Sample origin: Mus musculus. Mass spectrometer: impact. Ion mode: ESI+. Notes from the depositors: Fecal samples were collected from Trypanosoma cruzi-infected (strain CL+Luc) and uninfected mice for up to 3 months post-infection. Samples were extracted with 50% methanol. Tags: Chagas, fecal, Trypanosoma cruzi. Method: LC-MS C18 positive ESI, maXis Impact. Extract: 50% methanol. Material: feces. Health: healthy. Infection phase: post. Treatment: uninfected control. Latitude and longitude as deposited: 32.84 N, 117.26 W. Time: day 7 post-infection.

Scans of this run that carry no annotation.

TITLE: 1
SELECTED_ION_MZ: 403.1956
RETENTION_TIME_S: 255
mass           rel. int. (%)
403.1954       85
345.1891       7
332.1791       14
331.1748       100
273.1725       9

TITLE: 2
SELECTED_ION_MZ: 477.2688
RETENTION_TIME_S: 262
mass           rel. int. (%)
477.2691       100
406.2518       17
405.2482       73
369.1983       5
351.1878       8

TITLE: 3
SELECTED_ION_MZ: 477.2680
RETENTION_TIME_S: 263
mass           rel. int. (%)
477.2687       100
406.2519       17
405.2472       85
369.1969       5
351.1866       6

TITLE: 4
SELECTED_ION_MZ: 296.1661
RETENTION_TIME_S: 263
mass           rel. int. (%)
286.1663       29
285.1631       100
283.1511       18
271.1436       13
270.1427       18
225.1437       33
212.1337       30
211.1257       45
164.0759       49
136.0803       40
125.0874       27
124.0801       85
110.0656       40
96.0861        21

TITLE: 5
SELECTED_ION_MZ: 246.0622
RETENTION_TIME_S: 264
mass           rel. int. (%)
246.0641       5
229.0558       12
228.0511       100
212.0745       6
204.0497       5
194.0647       6
184.0801       6
182.0637       17

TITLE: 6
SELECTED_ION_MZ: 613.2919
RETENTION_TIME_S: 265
mass           rel. int. (%)
591.3199       37
537.2403       25
536.2361       68
520.2715       20
491.2378       16
490.2318       24
484.2478       20
462.2698       61
366.1535       35
365.1496       100
344.1714       25
343.1672       68
337.2551       18
210.0803       19

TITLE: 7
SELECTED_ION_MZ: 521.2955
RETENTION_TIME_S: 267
mass           rel. int. (%)
521.2956       100
519.2921       5
450.2770       14
449.2747       57

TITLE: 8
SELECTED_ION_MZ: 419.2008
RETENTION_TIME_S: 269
mass           rel. int. (%)
419.1999       52
417.2115       46
348.1792       11
347.1786       50
346.1914       14
345.1904       100
307.1467       20
295.1478       17
294.1396       13
289.1384       10
273.1725       46
249.1035       25
209.0747       12
191.0627       15

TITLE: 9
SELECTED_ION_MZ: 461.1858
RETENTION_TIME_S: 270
mass           rel. int. (%)
461.1855       100
459.2842       15
459.2398       7
393.1603       11
384.6565       5
373.1471       9
372.1543       9
364.1483       6
336.1100       6
323.0977       8
304.1936       12
286.1875       7
137.0644       13
120.0869       6

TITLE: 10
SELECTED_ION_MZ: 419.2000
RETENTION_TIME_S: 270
mass           rel. int. (%)
419.1996       72
417.3387       33
417.2108       73
416.3387       52
347.1780       50
346.1970       21
345.1909       100
307.1454       30
295.1459       43
289.1393       28
273.1710       39
249.1037       26
191.0638       21
147.1193       16

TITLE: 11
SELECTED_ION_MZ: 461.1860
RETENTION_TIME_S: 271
mass           rel. int. (%)
461.1865       100
459.2887       17
459.2419       18
384.6543       14
384.1558       12
373.1519       12
372.6501       19
323.0985       11
304.1928       36
286.1824       13
228.0493       11
137.0648       21
130.0554       14
120.0869       15

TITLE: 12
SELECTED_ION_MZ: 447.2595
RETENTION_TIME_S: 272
mass           rel. int. (%)
447.2598       100
445.2574       6
376.2419       28
375.2374       93
369.1986       4
351.1851       4
253.1991       5
156.0808       4
145.1062       4
140.1114       5
134.0312       5
124.0810       8
110.0770       6

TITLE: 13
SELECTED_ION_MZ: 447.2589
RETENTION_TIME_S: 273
mass           rel. int. (%)
447.2585       96
376.2410       23
375.2375       100
140.1124       4
110.0758       5

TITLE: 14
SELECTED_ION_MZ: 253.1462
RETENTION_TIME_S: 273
mass           rel. int. (%)
147.1198       6
138.0678       10
137.0646       100
123.0525       6
119.0883       7
115.0599       6
110.0761       7
105.0763       10
91.0626        6

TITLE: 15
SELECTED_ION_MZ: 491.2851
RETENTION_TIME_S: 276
mass           rel. int. (%)
491.2845       100
489.3196       5
420.2677       21
419.2633       78
369.1961       7
351.1866       6
233.1689       4

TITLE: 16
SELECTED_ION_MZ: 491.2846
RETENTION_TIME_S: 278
mass           rel. int. (%)
491.2842       100
421.2700       3
420.2670       18
419.2633       80
369.1974       4
351.1871       3

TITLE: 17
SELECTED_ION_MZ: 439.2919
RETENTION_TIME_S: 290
mass           rel. int. (%)
439.2899       10
400.3263       5
379.2145       8
335.2215       5
277.1823       30
249.1885       8
163.0807       6
144.1065       8
137.0645       19
132.0797       7
131.0751       100
123.0488       44
103.0800       26
85.0340        20

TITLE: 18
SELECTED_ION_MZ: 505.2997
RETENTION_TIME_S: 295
mass           rel. int. (%)
505.3000       100
503.3332       3
434.2818       15
433.2798       64
355.2679       3

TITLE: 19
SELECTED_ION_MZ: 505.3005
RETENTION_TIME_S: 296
mass           rel. int. (%)
505.3001       100
503.3296       4
503.3015       5
502.3294       1
502.2905       2
448.2987       2
447.2968       5
435.2803       2
434.2825       10
433.2798       36
355.2650       3
145.1069       2

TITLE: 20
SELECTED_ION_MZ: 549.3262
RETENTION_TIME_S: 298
mass           rel. int. (%)
549.3271       100
547.3623       19
546.3473       3
546.3079       2
529.3411       2
491.3260       2
479.3126       2
478.3081       8
477.3052       31
455.3160       4
430.3029       2
399.3276       2
381.3173       4
137.0632       2

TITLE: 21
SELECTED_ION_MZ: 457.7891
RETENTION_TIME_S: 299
mass           rel. int. (%)
447.2428       6
431.2636       7
429.2309       4
390.2585       10
389.2529       100
387.2406       5
371.2130       7
355.2651       13
353.2021       5
149.1008       16
131.0746       7

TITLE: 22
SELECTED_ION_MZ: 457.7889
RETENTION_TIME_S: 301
mass           rel. int. (%)
455.2615       10
447.2437       7
431.2659       6
429.2323       8
390.2561       8
389.2519       100
387.2349       6
371.2129       5
363.2141       5
355.2676       8
187.1512       5
159.1207       5
149.1002       15
131.0764       8

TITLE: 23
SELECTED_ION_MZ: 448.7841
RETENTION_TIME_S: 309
mass           rel. int. (%)
447.2437       100
446.7849       5
446.2796       10
430.2380       11
429.2324       34
411.2214       5
373.2741       5
356.2682       7
355.2653       24
195.1426       5
161.1373       5
159.1216       13
147.1217       7
95.0913        5

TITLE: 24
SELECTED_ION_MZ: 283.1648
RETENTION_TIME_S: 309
mass           rel. int. (%)
271.1260       13
269.1089       11
233.1344       32
224.1287       100
215.1232       86
206.1191       40
203.1056       13
200.1181       15
197.1127       14
196.1004       12
159.1218       14
147.1203       11
105.0752       11
95.0909        12

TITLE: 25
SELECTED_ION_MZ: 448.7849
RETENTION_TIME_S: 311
mass           rel. int. (%)
447.2442       100
446.2721       11
430.2365       12
429.2337       32
411.2263       8
356.2693       8
355.2661       31
253.1934       8
161.1381       8
159.1226       12
147.1217       7
140.1129       12
135.1211       7
124.0801       18

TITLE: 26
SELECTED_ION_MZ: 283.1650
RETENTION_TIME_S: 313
mass           rel. int. (%)
233.1349       33
224.1280       100
215.1240       91
206.1184       36
200.1179       19
197.1106       13
196.1018       12
190.0981       12
181.0928       12
161.1357       14
159.1217       18
147.1216       14
145.1059       14
95.0905        14

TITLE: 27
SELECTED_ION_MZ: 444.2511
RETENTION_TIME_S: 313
mass           rel. int. (%)
444.2524       24
429.2318       12
355.2663       9
279.1759       8
252.1821       12
251.1791       41
207.1532       17
173.1375       6
149.1000       8
140.1122       13
139.0979       12
138.0960       100
124.0807       13
122.0643       17

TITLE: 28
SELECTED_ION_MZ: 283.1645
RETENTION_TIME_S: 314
mass           rel. int. (%)
271.1249       14
251.0999       11
233.1336       30
224.1294       100
215.1235       72
206.1182       34
200.1175       12
196.1125       14
187.1101       12
159.1219       18
133.1059       11
105.0755       11
95.0913        10
93.0754        12

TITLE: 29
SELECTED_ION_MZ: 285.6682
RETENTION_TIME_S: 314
mass           rel. int. (%)
269.1102       11
233.1337       36
224.1286       100
215.1234       73
206.1184       41
200.1179       12
197.1116       13
196.0969       12
161.1371       10
159.1221       14
147.1216       12
145.1059       12
133.1068       11
95.0911        14

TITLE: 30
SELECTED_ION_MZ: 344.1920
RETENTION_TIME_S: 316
mass           rel. int. (%)
344.1960       9
284.1704       6
240.1993       14
240.1527       17
239.1495       100
223.1720       9
222.1888       44
187.0412       10
159.1209       6
155.1481       12
139.0252       15
121.1061       7
96.0509        6
95.0920        10
